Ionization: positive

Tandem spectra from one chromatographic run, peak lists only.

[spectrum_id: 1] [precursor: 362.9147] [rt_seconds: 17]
mass/charge	norm. int. (%)
197.120	30
200.112	19
208.881	19
218.870	36
225.151	21
226.889	27
226.954	100
244.078	17
246.152	19
248.871	21
264.915	22
266.886	27
266.912	18
267.931	23
271.168	19
280.244	16
286.861	19
294.881	36
301.885	19
303.198	20
304.890	16
323.032	18

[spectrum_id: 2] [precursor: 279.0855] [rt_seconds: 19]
mass/charge	norm. int. (%)
196.008	6
198.930	7
199.035	7
201.047	100
201.068	8
202.018	7
202.049	5
202.990	8
203.003	6
207.025	8
207.102	7
209.087	7
218.030	6
219.058	54
220.066	14
233.087	7
236.022	8
237.032	6
243.080	8
250.182	15
250.908	8
253.088	5

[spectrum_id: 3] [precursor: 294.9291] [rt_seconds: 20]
mass/charge	norm. int. (%)
199.074	23
203.103	21
205.062	15
222.138	20
224.965	20
226.951	100
229.045	20
234.184	17
238.886	17
240.965	14
244.988	21
253.914	20
255.901	22
256.987	23
264.158	14
265.089	19
266.892	22
266.912	20
271.016	16
275.160	25
293.112	14
293.151	17

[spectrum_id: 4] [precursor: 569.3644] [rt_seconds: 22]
mass/charge	norm. int. (%)
226.952	100
226.974	39
232.907	23
260.921	24
294.936	52
358.861	26
362.929	26
371.230	76
372.235	26
376.915	27
384.852	37
394.876	25
405.872	33
418.892	31
428.899	28
430.854	33
430.932	26
434.896	23
456.900	68
469.809	36
484.813	25
555.434	28

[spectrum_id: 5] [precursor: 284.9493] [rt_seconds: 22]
mass/charge	norm. int. (%)
196.920	60
196.961	62
197.066	38
200.986	58
201.058	47
216.942	74
219.187	32
228.950	55
239.153	58
241.948	51
242.962	100
243.948	51
244.974	47
247.010	45
249.245	51
250.201	55
253.195	57
254.102	38
254.966	49
257.026	64
267.137	58
283.114	53

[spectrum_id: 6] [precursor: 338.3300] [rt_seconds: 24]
mass/charge	norm. int. (%)
194.925	51
199.987	44
204.958	100
211.027	75
213.122	46
214.996	44
236.879	75
252.876	44
254.883	43
262.858	43
277.919	51
279.939	44
288.902	48
296.294	43
296.927	46
300.870	41
303.307	86
304.311	49
305.139	87
309.163	46
336.143	46
336.210	49

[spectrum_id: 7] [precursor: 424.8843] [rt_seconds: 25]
mass/charge	norm. int. (%)
220.937	75
226.958	42
239.147	100
242.956	16
243.163	22
255.187	16
263.203	19
272.983	18
288.926	84
288.969	58
305.921	25
310.913	18
314.908	26
325.916	17
328.917	22
331.921	19
340.911	17
354.071	17
365.882	25
376.907	19
380.801	17
423.298	17

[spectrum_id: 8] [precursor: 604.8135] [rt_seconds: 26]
mass/charge	norm. int. (%)
216.924	31
226.952	100
226.988	17
231.999	17
258.953	25
288.905	17
331.790	17
356.912	25
378.934	16
400.899	21
424.896	38
432.933	16
472.078	17
484.866	19
487.891	22
489.884	17
529.873	19
534.858	19
534.910	16
536.844	78
559.859	24
575.863	16

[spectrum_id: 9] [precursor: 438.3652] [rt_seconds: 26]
mass/charge	norm. int. (%)
204.924	8
208.875	8
234.890	8
235.176	9
239.149	100
240.153	20
250.944	8
287.907	12
297.017	8
300.886	15
304.892	13
304.967	14
332.988	12
348.908	11
353.003	9
363.921	11
371.889	8
377.909	23
381.937	13
392.930	10
409.950	8
424.268	8

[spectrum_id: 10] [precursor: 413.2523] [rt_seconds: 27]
mass/charge	norm. int. (%)
208.132	34
212.948	66
220.930	49
220.943	42
250.217	35
262.927	55
268.271	35
273.026	40
278.898	100
300.895	58
301.152	35
301.891	51
306.874	35
314.043	36
315.877	34
328.912	44
331.941	45
337.933	38
339.852	34
365.888	49
378.814	42
411.258	61

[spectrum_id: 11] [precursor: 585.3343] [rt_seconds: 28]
mass/charge	norm. int. (%)
200.947	20
220.937	22
226.950	100
226.980	23
227.955	22
259.903	17
260.941	17
273.940	17
286.933	23
288.927	17
371.240	29
372.232	17
373.231	20
382.911	40
422.829	18
424.870	21
425.871	20
437.913	19
488.867	24
523.890	19
524.863	20
543.877	30

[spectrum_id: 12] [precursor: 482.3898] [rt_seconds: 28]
mass/charge	norm. int. (%)
220.931	9
226.950	19
229.161	10
250.937	10
271.879	10
272.273	10
278.966	12
283.174	100
284.180	25
316.857	9
317.945	17
338.941	10
379.100	9
381.797	10
387.884	9
390.886	10
393.912	9
400.953	10
414.771	13
419.875	10
431.367	9
443.105	10

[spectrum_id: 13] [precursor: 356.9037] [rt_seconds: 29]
mass/charge	norm. int. (%)
200.867	14
213.956	12
220.935	100
220.946	56
232.998	13
233.190	13
240.970	23
248.248	15
250.118	13
255.971	40
285.013	13
286.915	13
288.911	25
288.927	43
296.328	14
303.306	23
304.337	13
318.016	13
322.315	19
338.327	14
339.263	14
355.351	19

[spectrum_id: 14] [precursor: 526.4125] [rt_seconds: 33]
mass/charge	norm. int. (%)
198.955	16
216.854	11
219.250	11
226.135	12
226.939	14
226.957	15
226.978	19
227.747	13
230.886	12
286.944	15
294.792	11
327.200	100
327.214	39
327.266	11
328.913	14
366.867	12
376.987	11
392.883	22
420.860	14
434.859	13
458.870	14
474.359	12

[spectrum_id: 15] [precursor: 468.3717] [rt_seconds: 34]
mass/charge	norm. int. (%)
226.944	10
232.975	10
246.971	9
262.923	30
262.930	23
264.997	10
283.172	100
283.206	15
288.922	12
303.934	16
330.239	10
330.912	28
331.920	14
343.962	10
344.888	10
375.927	10
381.900	11
398.712	11
415.249	12
423.175	10
439.892	10
453.789	13

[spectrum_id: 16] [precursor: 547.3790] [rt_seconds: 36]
mass/charge	norm. int. (%)
200.950	10
206.907	5
211.026	9
226.950	11
285.814	4
298.340	4
305.137	100
305.193	4
306.143	16
306.180	4
323.147	18
346.886	4
354.821	5
355.891	4
362.917	4
402.272	5
430.902	4
453.780	4
471.783	6
471.803	4
489.788	6
489.817	4

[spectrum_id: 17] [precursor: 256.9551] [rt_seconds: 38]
mass/charge	norm. int. (%)
195.139	86
196.094	83
197.049	60
198.015	74
199.061	66
210.069	63
211.211	77
218.976	83
219.180	43
220.183	86
225.045	89
226.135	83
237.195	74
255.177	100

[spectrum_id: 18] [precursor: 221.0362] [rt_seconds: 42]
mass/charge	norm. int. (%)
202.091	21
202.102	100
203.076	45
203.101	26
204.064	38
204.077	37
204.110	25
205.058	60
205.061	73
205.130	34
210.948	14
217.971	14
219.117	25
219.171	19

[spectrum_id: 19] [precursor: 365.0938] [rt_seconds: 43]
mass/charge	norm. int. (%)
200.971	33
205.075	57
210.086	35
218.868	100
220.888	35
222.083	36
244.990	37
261.072	35
262.956	37
275.003	38
288.100	44
293.212	55
302.129	53
305.024	38
318.921	46
319.035	52
320.135	51
320.143	51
333.186	35
336.939	84
363.149	35
363.170	57

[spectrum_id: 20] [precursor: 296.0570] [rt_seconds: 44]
mass/charge	norm. int. (%)
197.058	7
199.982	6
222.088	7
231.114	12
233.093	19
235.091	12
235.132	9
236.992	100
237.027	7
250.165	6
258.140	8
259.121	6
264.124	9
276.014	7
277.108	6
277.214	21
279.089	7
280.143	11
280.172	7
294.127	13
294.201	15
294.219	9

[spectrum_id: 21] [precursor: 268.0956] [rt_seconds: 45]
mass/charge	norm. int. (%)
196.075	27
200.205	33
201.107	23
206.138	25
206.158	26
207.068	100
207.111	26
208.094	26
209.107	27
215.104	23
217.156	24
217.170	28
221.131	27
223.127	26
227.151	24
232.104	27
233.094	30
236.100	42
246.219	25
248.115	26
266.128	76
266.148	65

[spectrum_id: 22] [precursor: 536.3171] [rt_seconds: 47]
mass/charge	norm. int. (%)
205.068	3
518.325	100
519.327	23
520.331	6
534.317	17

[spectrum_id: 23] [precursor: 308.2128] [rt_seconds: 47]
mass/charge	norm. int. (%)
196.055	10
202.136	12
204.922	12
205.102	19
206.148	13
207.146	11
208.077	11
211.091	13
219.175	13
227.133	10
237.089	12
241.198	10
247.164	14
248.127	10
249.158	13
289.191	10
290.211	100
290.255	18
291.191	27
291.216	14
292.196	13
292.222	40

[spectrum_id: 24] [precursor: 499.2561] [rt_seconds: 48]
mass/charge	norm. int. (%)
210.049	5
226.954	6
242.229	3
249.067	6
251.027	3
275.098	5
283.176	8
284.174	7
295.012	3
363.990	4
365.883	3
430.830	4
475.006	3
496.328	3
497.229	3
497.267	100
497.380	5

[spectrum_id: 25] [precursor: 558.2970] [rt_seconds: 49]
mass/charge	norm. int. (%)
205.063	42
205.075	48
301.116	30
331.092	27
357.200	62
371.224	29
373.192	30
423.283	27
446.985	39
453.226	38
468.907	28
479.278	30
499.245	100
500.261	65
509.961	33
537.742	27
538.101	33
555.362	27
556.278	31
556.298	71
556.321	43
556.328	29

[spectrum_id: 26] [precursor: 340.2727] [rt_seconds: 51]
mass/charge	norm. int. (%)
194.949	9
195.079	32
195.096	19
205.068	55
220.112	8
223.076	31
223.108	15
233.056	24
236.109	8
240.199	13
240.231	11
251.069	100
251.111	25
252.076	15
279.101	47
320.259	14
321.317	10
323.198	8
338.174	9
338.235	18
338.273	16
338.341	17

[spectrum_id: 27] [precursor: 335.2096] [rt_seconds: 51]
mass/charge	norm. int. (%)
197.030	54
203.149	47
205.071	66
214.146	38
215.005	39
221.113	36
228.975	38
234.865	53
236.867	35
244.998	39
266.077	38
266.157	49
277.065	36
289.025	46
289.147	39
293.906	38
317.176	40
333.160	53
333.188	54
333.204	100
333.319	56
333.325	81

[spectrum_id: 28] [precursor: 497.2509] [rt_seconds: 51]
mass/charge	norm. int. (%)
200.975	14
205.069	44
225.057	15
232.858	14
283.176	45
284.181	34
310.152	15
313.274	100
314.263	25
314.276	33
316.860	19
359.179	17
393.241	32
403.282	21
415.804	13
494.032	13
494.360	14
495.188	38
495.253	36
495.277	47
495.360	33
495.388	26

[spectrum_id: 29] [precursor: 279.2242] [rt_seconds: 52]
mass/charge	norm. int. (%)
195.136	44
201.045	88
202.997	25
205.155	44
209.154	54
209.165	28
210.052	30
218.015	17
219.060	44
219.211	22
220.061	26
221.013	35
221.114	37
223.080	19
223.172	39
235.170	35
235.177	33
237.183	21
243.210	26
261.218	43
261.251	20
277.217	100

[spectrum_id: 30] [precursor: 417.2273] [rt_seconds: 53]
mass/charge	norm. int. (%)
203.182	39
205.064	92
223.171	70
226.948	47
236.129	93
245.226	74
263.243	100
283.060	67
295.227	59
315.188	57
319.300	63
322.281	48
322.964	47
328.896	47
341.207	44
350.967	39
355.233	43
389.755	39
398.165	45
398.367	62
401.379	54
415.275	48

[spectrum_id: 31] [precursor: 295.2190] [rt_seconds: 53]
mass/charge	norm. int. (%)
207.136	8
217.195	6
221.153	7
231.214	10
232.215	4
241.198	13
242.194	3
249.221	30
250.231	7
259.205	21
275.202	4
277.218	100
277.244	7
278.220	23
278.239	6
279.226	4
293.211	3

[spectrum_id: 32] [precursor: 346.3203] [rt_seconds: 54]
mass/charge	norm. int. (%)
275.272	4
277.220	3
280.303	14
282.314	5
285.020	3
285.286	5
292.296	10
292.316	6
293.299	3
298.310	13
298.340	4
310.310	88
310.342	6
310.347	4
311.313	8
328.323	100
328.358	10
328.391	4
329.329	16

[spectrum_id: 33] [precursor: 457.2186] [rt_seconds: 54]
mass/charge	norm. int. (%)
198.960	27
205.067	31
225.126	37
233.138	21
262.223	21
288.845	21
339.286	25
353.170	24
407.298	100
413.309	21
423.292	67
425.308	56
428.140	25
437.212	41
437.293	27
438.275	29
438.290	24
438.317	31
441.300	37
455.208	72
455.280	68
455.374	29

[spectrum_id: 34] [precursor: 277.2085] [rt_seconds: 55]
mass/charge	norm. int. (%)
194.987	14
199.150	26
201.045	91
202.042	31
203.009	15
205.124	15
207.133	18
218.947	17
219.057	100
219.094	24
220.096	15
221.106	16
221.142	28
221.947	18
223.189	17
229.061	17
229.209	16
230.045	16
231.230	15
248.974	15
249.232	31
261.166	16

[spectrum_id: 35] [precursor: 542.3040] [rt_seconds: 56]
mass/charge	norm. int. (%)
337.274	15
339.188	3
483.247	100
483.296	6
483.316	6
484.253	19
484.306	4

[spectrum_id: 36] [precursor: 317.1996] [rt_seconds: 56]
mass/charge	norm. int. (%)
196.184	45
212.088	47
226.220	49
231.000	53
235.963	59
243.187	59
244.212	51
245.224	100
253.129	68
253.190	64
254.126	49
259.114	66
261.177	92
281.249	85
281.280	53
282.270	55
298.144	47
299.255	47
300.220	60
315.148	51
315.165	55
315.195	59

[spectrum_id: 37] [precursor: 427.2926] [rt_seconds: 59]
mass/charge	norm. int. (%)
197.095	14
197.130	13
209.131	24
223.150	12
226.946	16
237.121	13
240.137	13
265.169	24
267.173	20
285.182	17
301.176	20
309.224	14
331.926	24
379.302	16
392.308	16
407.292	75
408.288	27
409.310	33
410.310	32
425.301	100
425.308	78
425.337	17

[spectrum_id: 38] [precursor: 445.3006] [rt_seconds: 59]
mass/charge	norm. int. (%)
207.103	3
221.121	4
221.125	4
263.233	3
409.307	11
410.314	4
425.299	9
425.315	7
426.309	7
427.307	3
427.323	4
443.299	100
443.355	6
445.306	11

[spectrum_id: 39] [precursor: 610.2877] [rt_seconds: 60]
mass/charge	norm. int. (%)
198.126	16
200.083	12
300.156	9
311.104	7
337.275	8
377.319	74
377.344	8
395.330	40
396.323	9
396.339	8
468.955	7
483.245	19
483.314	12
518.331	8
542.320	100
543.318	27
543.340	24
544.322	16
544.327	20
544.345	11
566.224	7
608.365	14

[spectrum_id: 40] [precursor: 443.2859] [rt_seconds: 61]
mass/charge	norm. int. (%)
203.100	10
203.110	11
205.195	10
207.103	21
225.164	11
249.216	12
283.168	16
285.185	6
301.184	13
319.192	7
331.925	7
354.280	10
377.266	13
379.292	11
407.294	17
423.283	7
425.303	100
425.346	10
426.311	23
427.313	8
441.290	15
441.307	14

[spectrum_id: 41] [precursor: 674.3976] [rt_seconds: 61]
mass/charge	norm. int. (%)
201.093	91
202.100	77
226.950	9
246.090	100
251.175	9
535.334	8
538.382	10
576.405	19
577.405	15
594.411	42
595.419	11
596.421	10
612.426	21
613.426	15
630.428	30
630.472	8
631.427	17
638.401	50
638.435	9
639.397	29
640.397	12
657.414	9

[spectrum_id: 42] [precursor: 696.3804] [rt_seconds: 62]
mass/charge	norm. int. (%)
205.062	64
205.072	37
205.093	16
206.071	100
226.950	33
285.897	12
311.296	14
316.896	13
346.267	13
433.307	70
433.341	15
434.314	30
451.319	43
467.312	17
469.331	12
563.219	12
579.317	35
580.335	18
597.488	72
598.498	23
598.539	12
634.397	13

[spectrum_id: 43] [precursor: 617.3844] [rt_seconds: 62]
mass/charge	norm. int. (%)
199.079	11
205.070	100
205.767	8
226.953	34
242.922	11
295.087	10
302.237	10
351.908	8
364.955	11
376.940	8
415.252	8
430.095	8
481.296	11
485.320	9
549.811	10
558.848	12
565.175	8
575.352	9
615.376	21
615.398	12
615.461	9
615.482	8

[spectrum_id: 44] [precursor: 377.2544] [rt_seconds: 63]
mass/charge	norm. int. (%)
195.123	11
196.124	4
205.100	5
208.123	8
216.892	7
223.151	11
223.163	5
226.885	10
226.896	7
232.068	8
237.180	5
242.870	5
242.919	8
249.163	8
249.184	7
251.130	5
252.180	8
267.973	5
317.171	5
319.964	8
375.304	100
375.372	13

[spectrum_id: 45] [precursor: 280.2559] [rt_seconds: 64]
mass/charge	norm. int. (%)
194.992	10
198.190	12
201.046	76
201.064	19
202.018	11
202.050	14
207.199	11
210.160	14
219.057	46
219.087	22
219.212	11
221.022	24
233.155	13
238.050	12
245.231	81
246.245	12
249.949	11
250.173	16
263.223	20
263.237	100
264.241	29
280.257	38

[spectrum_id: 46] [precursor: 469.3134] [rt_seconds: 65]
mass/charge	norm. int. (%)
283.174	8
466.305	4
467.315	100

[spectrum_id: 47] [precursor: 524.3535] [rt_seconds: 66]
mass/charge	norm. int. (%)
226.952	7
306.872	4
327.200	9
465.302	32
465.328	7
466.297	3
467.311	100
467.387	4
467.403	6
468.312	19
468.336	5
469.328	6
483.310	7
506.336	3
506.360	13
507.364	6
521.330	3
521.345	8
522.359	27
522.393	9
522.415	18
522.597	7

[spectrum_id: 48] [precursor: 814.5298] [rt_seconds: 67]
mass/charge	norm. int. (%)
226.951	34
353.267	28
363.927	18
368.877	16
443.256	17
467.310	69
483.291	44
485.328	23
487.273	21
520.347	19
674.433	23
794.536	100
794.641	20
795.512	59
795.527	41
796.532	54
796.552	62
796.579	21
797.552	20
811.533	22
812.536	62
812.558	59

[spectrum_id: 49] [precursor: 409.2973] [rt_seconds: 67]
mass/charge	norm. int. (%)
195.121	83
197.134	35
199.112	31
223.147	60
227.145	27
241.151	43
265.160	39
267.175	61
267.188	28
279.175	28
321.223	30
363.303	39
375.311	49
379.260	26
381.316	35
389.285	84
389.308	50
391.301	58
391.309	53
392.307	30
393.315	26
407.294	100

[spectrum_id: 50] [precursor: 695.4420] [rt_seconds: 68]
mass/charge	norm. int. (%)
226.952	43
250.179	54
269.017	27
299.196	35
299.266	27
315.002	44
325.211	97
378.782	27
392.310	29
410.809	28
433.293	27
441.234	30
461.189	30
462.818	29
467.310	100
468.341	34
492.815	33
586.769	27
597.477	72
622.529	27
637.691	27
672.934	34

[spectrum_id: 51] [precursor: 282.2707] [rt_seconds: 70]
mass/charge	norm. int. (%)
195.173	25
201.045	22
205.019	25
205.225	31
220.060	48
227.142	24
228.945	28
235.103	20
238.905	21
240.269	19
243.039	26
246.236	24
247.238	43
247.252	40
250.174	43
251.092	24
263.161	52
263.234	44
265.219	21
265.253	59
265.291	20
280.098	100

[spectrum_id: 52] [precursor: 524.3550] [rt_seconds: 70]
mass/charge	norm. int. (%)
225.102	18
240.097	4
257.247	5
325.216	4
327.199	9
327.207	9
365.110	3
372.197	3
409.316	4
455.172	8
465.295	10
467.313	100
467.364	13
468.318	32
469.331	50
469.361	6
481.816	6
485.319	8
506.354	5
521.341	4
522.351	16
522.602	21

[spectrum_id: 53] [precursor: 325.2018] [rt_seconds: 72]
mass/charge	norm. int. (%)
209.178	3
214.173	3
227.080	3
231.174	4
235.165	6
239.075	3
242.093	4
263.767	3
278.111	4
278.264	3
279.092	3
291.199	4
293.167	3
305.250	19
306.236	3
306.260	11
307.247	6
323.211	3
323.257	100
323.290	3
323.326	4

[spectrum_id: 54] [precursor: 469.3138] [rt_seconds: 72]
mass/charge	norm. int. (%)
234.153	7
239.229	5
253.200	7
257.117	6
283.175	31
325.199	6
325.216	8
335.156	9
375.305	14
411.320	7
449.300	7
451.315	19
453.316	7
453.332	39
454.346	7
466.303	6
466.404	14
467.142	5
467.270	10
467.311	100
467.348	8
467.377	6

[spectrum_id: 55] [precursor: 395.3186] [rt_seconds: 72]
mass/charge	norm. int. (%)
195.125	13
196.121	9
197.134	13
199.147	9
211.150	17
223.150	7
225.163	8
251.179	22
252.184	12
253.196	18
269.189	19
271.205	14
293.223	11
311.233	12
325.210	100
325.252	10
326.215	34
326.236	6
335.166	14
375.307	25
377.320	40
378.324	13

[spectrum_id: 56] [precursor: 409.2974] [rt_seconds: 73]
mass/charge	norm. int. (%)
195.123	73
197.131	37
201.130	21
209.132	33
241.197	22
250.178	55
251.177	52
251.183	45
266.170	23
269.189	39
285.186	33
287.196	22
325.212	25
363.306	35
375.305	100
376.306	35
377.320	46
381.312	44
391.308	25
392.305	30
393.318	37
407.296	22

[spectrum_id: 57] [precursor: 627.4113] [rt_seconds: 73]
mass/charge	norm. int. (%)
217.070	14
223.063	44
225.035	19
281.045	20
285.010	27
297.083	20
299.062	39
325.211	100
325.233	36
325.237	25
326.223	11
355.068	35
356.068	16
359.023	22
371.100	99
372.101	27
373.098	22
433.189	13
445.114	20
445.157	12
451.325	13
569.375	16

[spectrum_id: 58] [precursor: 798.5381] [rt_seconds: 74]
mass/charge	norm. int. (%)
780.555	100
780.617	9
781.556	49
782.558	12

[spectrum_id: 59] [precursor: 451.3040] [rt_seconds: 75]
mass/charge	norm. int. (%)
210.186	5
239.150	50
239.166	7
240.152	7
317.181	7
317.198	6
323.960	5
325.206	8
325.218	10
326.220	6
333.253	5
337.995	5
350.990	6
373.950	5
377.314	5
379.288	6
382.299	7
394.320	5
449.278	100
449.309	29
449.326	16
449.369	9

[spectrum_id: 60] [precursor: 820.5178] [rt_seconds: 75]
mass/charge	norm. int. (%)
226.947	4
301.203	8
301.219	7
391.285	3
451.321	5
465.243	3
481.226	4
597.488	9
635.462	6
636.471	4
637.481	100
637.512	18
637.542	6
638.487	31
639.493	11
761.471	15
762.461	5
762.495	6
818.542	4
818.595	3

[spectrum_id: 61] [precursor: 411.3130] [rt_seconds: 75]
mass/charge	norm. int. (%)
196.125	41
199.149	23
211.145	27
213.129	22
213.166	23
223.148	32
225.162	21
241.194	27
251.178	25
267.171	40
269.191	51
271.166	26
283.243	32
287.199	34
310.315	28
323.236	37
328.318	24
365.318	28
375.304	80
376.306	22
377.323	44
393.317	100

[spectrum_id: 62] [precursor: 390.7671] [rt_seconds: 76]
mass/charge	norm. int. (%)
195.121	33
197.132	19
207.116	16
209.131	42
209.142	16
215.145	22
221.132	28
223.148	36
227.140	18
229.157	19
235.146	14
241.153	29
241.160	24
241.196	18
249.163	29
267.175	81
267.188	21
267.192	26
268.180	16
305.230	28
323.238	16
375.301	100

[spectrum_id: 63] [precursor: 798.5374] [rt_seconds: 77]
mass/charge	norm. int. (%)
226.949	4
301.211	4
327.228	4
520.346	4
780.554	77
780.651	4
781.561	50
781.593	7
782.548	14
782.569	14
796.551	100
796.614	9
796.726	4
